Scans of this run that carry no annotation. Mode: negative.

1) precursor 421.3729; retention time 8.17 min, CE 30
110.9848	42.4
152.9953	8.7
167.0109	13.8
185.0218	100.0
253.2177	7.5

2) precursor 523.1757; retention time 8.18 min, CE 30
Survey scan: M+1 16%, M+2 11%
164.9050	43.9
178.8832	100.0
178.9228	32.0
193.9079	32.4
194.9160	69.0
266.9348	25.1

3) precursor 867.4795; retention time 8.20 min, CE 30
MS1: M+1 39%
185.0224	42.2
253.2184	17.1
255.2327	84.1
421.2363	99.9
423.2520	100.0
867.4785	71.6

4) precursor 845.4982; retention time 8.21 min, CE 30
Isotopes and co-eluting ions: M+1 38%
167.0097	7.4
185.0221	37.5
253.2165	16.5
255.2331	73.8
421.2362	100.0
423.2518	90.0

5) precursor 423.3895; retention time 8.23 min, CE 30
255.2331	100.0

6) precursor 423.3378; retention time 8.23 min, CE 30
255.2330	100.0

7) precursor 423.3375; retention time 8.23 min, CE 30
255.2332	100.0

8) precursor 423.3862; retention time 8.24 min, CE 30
255.2332	100.0

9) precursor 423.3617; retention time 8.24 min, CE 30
255.2332	100.0

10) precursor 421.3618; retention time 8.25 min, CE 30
110.9851	44.1
152.9953	9.1
167.0110	14.5
185.0220	100.0
253.2168	10.1

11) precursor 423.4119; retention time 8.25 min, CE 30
255.2332	100.0

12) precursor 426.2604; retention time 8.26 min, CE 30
185.0237	7.3
255.2334	13.1
256.2363	100.0
257.2408	21.1
258.2422	66.0

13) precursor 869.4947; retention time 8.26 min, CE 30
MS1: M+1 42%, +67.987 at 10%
185.0216	3.4
255.2336	69.9
421.2353	4.7
423.2523	100.0
423.3924	2.7
425.2601	2.6
447.2581	5.0
869.4966	50.9

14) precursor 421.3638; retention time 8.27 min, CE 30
110.9852	34.3
152.9960	7.9
167.0113	13.9
185.0220	100.0
253.2172	8.9

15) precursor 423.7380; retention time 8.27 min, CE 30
185.0218	2.4
255.2329	59.2
256.2367	100.0
256.3204	2.5

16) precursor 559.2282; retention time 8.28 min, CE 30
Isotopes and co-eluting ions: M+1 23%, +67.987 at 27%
255.2335	100.0
423.2512	23.1

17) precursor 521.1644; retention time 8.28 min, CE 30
162.9102	3.5
164.9051	7.8
193.9070	5.2
250.9459	2.8
255.2329	100.0
423.2536	3.9

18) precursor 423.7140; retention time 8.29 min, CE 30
185.0207	2.0
255.2330	100.0
255.3158	2.1
256.2364	54.4
256.3178	2.1

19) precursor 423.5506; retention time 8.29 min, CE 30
255.2332	100.0

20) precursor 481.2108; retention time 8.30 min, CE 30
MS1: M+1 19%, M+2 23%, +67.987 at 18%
255.2324	100.0

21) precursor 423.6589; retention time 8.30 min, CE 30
255.2329	100.0
256.2363	4.7

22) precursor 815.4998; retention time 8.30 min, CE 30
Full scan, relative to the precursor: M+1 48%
423.2473	3.4
491.3037	4.3
815.4992	100.0

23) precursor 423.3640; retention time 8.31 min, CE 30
255.2331	100.0

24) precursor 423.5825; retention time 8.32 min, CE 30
255.2331	100.0

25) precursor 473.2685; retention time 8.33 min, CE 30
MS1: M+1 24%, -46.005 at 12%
305.2480	100.0

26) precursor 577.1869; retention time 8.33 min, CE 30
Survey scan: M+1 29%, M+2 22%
100.9332	92.9
130.9436	100.0

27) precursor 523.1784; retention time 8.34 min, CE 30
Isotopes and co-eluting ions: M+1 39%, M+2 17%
164.9052	98.4
164.9957	36.8
178.8840	97.3
178.9196	31.9
193.9075	100.0
194.9152	89.4
210.9111	43.8
249.9344	26.6
266.9372	38.7
523.1776	73.5

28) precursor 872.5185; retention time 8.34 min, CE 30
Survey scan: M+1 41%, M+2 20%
100.9330	26.9
129.5765	9.3
130.9441	100.0
424.2600	27.4

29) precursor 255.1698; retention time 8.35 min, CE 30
129.5452	100.0

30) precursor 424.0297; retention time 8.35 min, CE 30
255.2331	24.8
256.2365	100.0

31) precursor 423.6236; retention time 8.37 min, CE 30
255.2331	100.0

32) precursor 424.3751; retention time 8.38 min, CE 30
255.2332	27.0
256.2366	100.0

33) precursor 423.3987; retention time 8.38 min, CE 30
255.2330	100.0

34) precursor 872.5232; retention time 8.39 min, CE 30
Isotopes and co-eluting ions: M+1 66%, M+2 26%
100.9334	44.6
130.9438	100.0
423.2496	4.3
424.2613	2.7

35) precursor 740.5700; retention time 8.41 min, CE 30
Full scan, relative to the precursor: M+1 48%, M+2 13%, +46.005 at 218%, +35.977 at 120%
179.0579	39.9
486.7389	20.3
560.5088	100.0
740.5742	60.8

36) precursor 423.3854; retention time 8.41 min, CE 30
255.2330	100.0

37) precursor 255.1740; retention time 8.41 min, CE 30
159.8899	80.0
181.1119	100.0

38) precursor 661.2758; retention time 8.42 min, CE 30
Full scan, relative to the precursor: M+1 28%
152.9953	100.0
171.0060	79.0
433.2408	33.6
489.2632	11.0

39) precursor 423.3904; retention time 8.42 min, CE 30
255.2330	100.0

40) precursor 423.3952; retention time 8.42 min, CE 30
255.2330	100.0

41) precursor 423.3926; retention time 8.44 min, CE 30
255.2330	100.0

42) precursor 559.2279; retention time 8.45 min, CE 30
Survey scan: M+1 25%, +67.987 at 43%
255.2338	100.0
423.2488	30.1

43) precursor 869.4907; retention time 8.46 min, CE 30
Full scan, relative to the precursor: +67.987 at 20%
255.2329	67.3
423.2540	100.0
869.4959	40.5

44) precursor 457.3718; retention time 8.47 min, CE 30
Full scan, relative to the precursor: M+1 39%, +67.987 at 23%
295.2423	5.0
313.2542	18.2
331.2666	5.8
367.3062	7.9
385.3141	100.0
457.3722	37.0

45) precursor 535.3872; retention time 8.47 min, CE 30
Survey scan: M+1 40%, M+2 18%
255.2335	100.0

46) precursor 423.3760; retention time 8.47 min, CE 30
167.0112	3.1
255.2330	100.0

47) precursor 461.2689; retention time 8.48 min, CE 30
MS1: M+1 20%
293.2477	100.0

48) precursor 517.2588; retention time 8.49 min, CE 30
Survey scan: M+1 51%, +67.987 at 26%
159.0836	21.9
281.2493	100.0
423.2518	3.2

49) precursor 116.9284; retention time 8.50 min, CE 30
100.9258	100.0

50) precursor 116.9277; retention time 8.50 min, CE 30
100.9237	100.0

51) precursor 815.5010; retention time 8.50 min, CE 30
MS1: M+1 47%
815.4998	100.0

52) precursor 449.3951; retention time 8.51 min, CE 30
281.2487	100.0
281.3468	2.8

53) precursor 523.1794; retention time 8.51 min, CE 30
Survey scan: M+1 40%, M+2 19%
100.9316	12.3
164.9046	64.1
164.9967	21.9
178.8844	51.7
193.9074	100.0
194.9149	36.5
210.9115	22.9
257.2368	26.6
523.1782	56.0

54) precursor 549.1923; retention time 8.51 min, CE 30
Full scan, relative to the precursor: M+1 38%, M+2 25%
164.9043	67.0
193.9081	52.6
255.2320	57.4
549.1882	100.0

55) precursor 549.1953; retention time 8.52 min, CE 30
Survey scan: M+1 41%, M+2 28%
164.9053	38.2
178.8839	45.8
255.2329	100.0
501.1770	47.1
549.1910	72.3

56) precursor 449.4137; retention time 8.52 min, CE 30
281.2488	100.0
281.3509	2.3

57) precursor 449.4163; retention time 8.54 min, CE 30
281.2488	100.0

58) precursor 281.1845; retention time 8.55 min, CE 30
110.0504	100.0

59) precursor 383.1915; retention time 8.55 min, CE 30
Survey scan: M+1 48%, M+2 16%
116.9281	100.0
383.1913	14.7

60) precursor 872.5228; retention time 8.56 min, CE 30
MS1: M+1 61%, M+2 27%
100.9334	40.6
130.9436	100.0

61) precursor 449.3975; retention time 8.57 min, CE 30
281.2488	100.0

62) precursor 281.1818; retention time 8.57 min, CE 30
256.7649	100.0

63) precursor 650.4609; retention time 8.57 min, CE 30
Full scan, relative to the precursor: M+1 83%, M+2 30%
283.2656	11.1
366.1861	100.0
438.7605	6.2
650.4596	82.2

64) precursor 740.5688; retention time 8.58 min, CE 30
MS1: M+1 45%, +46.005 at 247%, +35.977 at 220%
560.5090	100.0
578.5146	92.9
740.5727	82.8

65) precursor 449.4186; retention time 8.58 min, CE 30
281.2487	100.0

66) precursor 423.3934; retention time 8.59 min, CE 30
167.0105	5.1
255.2331	100.0

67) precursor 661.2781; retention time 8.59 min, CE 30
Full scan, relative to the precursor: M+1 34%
152.9952	73.8
171.0068	100.0
279.2389	20.9
433.2366	50.7
661.2766	31.6

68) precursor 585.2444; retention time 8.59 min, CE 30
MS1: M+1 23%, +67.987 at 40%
281.2495	100.0
449.2653	40.1

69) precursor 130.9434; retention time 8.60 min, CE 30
100.9325	100.0

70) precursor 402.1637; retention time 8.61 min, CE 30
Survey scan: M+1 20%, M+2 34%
135.9034	100.0

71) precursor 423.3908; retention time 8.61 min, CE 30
167.0111	5.0
255.2329	100.0

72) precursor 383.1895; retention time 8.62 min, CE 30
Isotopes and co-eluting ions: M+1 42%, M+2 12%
100.9330	6.6
116.9281	100.0
127.9566	10.8
321.1888	6.9
383.1885	11.4

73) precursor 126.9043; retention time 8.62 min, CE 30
126.9057	100.0

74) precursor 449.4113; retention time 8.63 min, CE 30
281.2488	100.0

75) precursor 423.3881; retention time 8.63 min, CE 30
167.0114	5.7
255.2331	100.0

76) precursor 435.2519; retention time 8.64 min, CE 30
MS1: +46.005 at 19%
185.0220	100.0

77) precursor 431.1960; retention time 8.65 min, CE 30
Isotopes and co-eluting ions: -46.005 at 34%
102.9319	39.3
152.9959	100.0
291.1632	68.1

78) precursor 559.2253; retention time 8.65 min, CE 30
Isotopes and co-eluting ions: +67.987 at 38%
255.2339	100.0
277.2180	14.3
368.6585	9.5
423.2524	60.9

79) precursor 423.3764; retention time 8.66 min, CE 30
110.9855	2.3
167.0113	5.3
255.2331	100.0

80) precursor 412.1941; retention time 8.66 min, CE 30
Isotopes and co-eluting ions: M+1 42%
283.2651	100.0

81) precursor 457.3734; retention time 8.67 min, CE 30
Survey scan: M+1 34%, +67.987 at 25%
385.3156	100.0
457.3729	25.3

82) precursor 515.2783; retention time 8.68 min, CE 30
173.0434	8.0
191.0548	26.0
279.2341	32.4
347.2588	100.0

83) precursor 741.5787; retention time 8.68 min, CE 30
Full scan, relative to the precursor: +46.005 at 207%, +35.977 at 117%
423.4667	30.8
561.5112	100.0

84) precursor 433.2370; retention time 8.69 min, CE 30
152.9955	100.0

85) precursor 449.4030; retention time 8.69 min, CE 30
281.2490	100.0

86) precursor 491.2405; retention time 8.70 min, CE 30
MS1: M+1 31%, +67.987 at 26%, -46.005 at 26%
131.8762	2.5
167.0126	6.3
255.2330	100.0

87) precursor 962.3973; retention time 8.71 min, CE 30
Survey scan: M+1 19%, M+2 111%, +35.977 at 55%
762.5387	100.0

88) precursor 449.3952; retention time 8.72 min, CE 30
281.2488	100.0

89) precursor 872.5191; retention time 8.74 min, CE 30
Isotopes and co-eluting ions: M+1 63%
100.9325	57.4
130.9434	100.0

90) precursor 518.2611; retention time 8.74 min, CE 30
281.2508	43.9
282.2525	100.0

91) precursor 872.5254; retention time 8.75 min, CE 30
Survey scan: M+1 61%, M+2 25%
100.9330	29.3
130.9439	100.0
362.3494	5.7

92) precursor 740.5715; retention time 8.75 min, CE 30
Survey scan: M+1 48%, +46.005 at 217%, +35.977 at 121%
560.5022	53.5
740.5678	100.0

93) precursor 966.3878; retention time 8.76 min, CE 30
628.7161	100.0

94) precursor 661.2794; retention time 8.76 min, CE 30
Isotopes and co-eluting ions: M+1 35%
152.9958	94.4
171.0061	100.0
255.2337	31.3
433.2331	75.1
661.2825	47.8

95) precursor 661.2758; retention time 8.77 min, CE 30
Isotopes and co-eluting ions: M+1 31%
152.9953	89.2
171.0065	100.0
255.2340	9.5
433.2356	34.1

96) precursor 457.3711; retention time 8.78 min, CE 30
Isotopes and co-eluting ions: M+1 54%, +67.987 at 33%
313.2584	9.5
385.3157	100.0
457.3713	37.9

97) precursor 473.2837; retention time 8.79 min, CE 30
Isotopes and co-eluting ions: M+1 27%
205.1597	6.2
473.2834	100.0

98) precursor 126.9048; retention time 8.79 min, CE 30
126.9070	100.0

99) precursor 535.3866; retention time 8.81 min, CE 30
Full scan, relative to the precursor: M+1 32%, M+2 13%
489.3808	100.0

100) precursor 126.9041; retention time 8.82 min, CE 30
103.7669	41.8
126.9062	100.0

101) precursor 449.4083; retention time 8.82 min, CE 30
110.9850	2.3
167.0106	4.1
281.2486	100.0
281.3510	5.8

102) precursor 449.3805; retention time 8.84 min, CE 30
167.0110	5.8
281.2487	100.0
281.3427	2.7

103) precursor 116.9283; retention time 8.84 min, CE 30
100.9242	100.0

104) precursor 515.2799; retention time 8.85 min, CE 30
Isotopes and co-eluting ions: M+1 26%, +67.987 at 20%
173.0466	5.9
179.0340	7.0
191.0556	4.4
279.2350	7.5
347.2592	100.0
353.2507	5.6

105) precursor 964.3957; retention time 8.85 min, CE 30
197.0629	100.0

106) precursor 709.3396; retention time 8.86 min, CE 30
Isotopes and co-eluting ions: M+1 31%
126.1114	13.6
193.0516	42.8
347.2593	37.6
349.2753	100.0
517.2968	43.2

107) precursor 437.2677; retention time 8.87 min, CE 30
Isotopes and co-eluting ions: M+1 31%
269.2490	100.0

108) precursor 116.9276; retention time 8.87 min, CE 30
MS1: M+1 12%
100.9259	100.0

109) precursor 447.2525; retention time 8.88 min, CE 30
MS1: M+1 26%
279.2335	100.0

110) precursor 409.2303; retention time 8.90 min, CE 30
335.2384	100.0
353.2494	15.2
393.2798	7.8

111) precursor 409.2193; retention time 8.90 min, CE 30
152.9952	7.9
335.2387	100.0
353.2470	21.1

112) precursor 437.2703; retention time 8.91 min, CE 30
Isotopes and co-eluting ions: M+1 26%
269.2484	100.0

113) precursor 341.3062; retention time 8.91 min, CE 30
295.3011	100.0

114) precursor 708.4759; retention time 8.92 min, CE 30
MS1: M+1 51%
277.2202	92.4
278.2197	55.1
279.2349	52.0
280.2359	100.0

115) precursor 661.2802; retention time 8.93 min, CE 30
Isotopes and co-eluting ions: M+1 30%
152.9958	98.6
171.0069	100.0
255.2369	18.1
279.2335	20.2
433.2389	58.2
661.2753	31.7

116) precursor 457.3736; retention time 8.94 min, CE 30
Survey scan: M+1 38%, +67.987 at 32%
313.2614	6.4
367.3059	8.2
385.3143	100.0
457.3747	35.8

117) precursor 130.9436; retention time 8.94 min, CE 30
103.5798	100.0

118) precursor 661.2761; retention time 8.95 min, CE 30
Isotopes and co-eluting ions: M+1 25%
152.9958	100.0
171.0059	99.3
433.2378	26.9
661.2785	36.9

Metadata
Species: Ipomoea batatas
Instrument: Shimadzu LCMS-9030
Sample: method: reversed-phase C18, negative mode, Shimadzu LCMS-9030 qTOF; strain: Jane; material: leaves; extract: 80% methanol; chromatography: Reversed phase; Shim pack Velox C18 (100 x 2.1 mm, 2.7 um)
Dataset: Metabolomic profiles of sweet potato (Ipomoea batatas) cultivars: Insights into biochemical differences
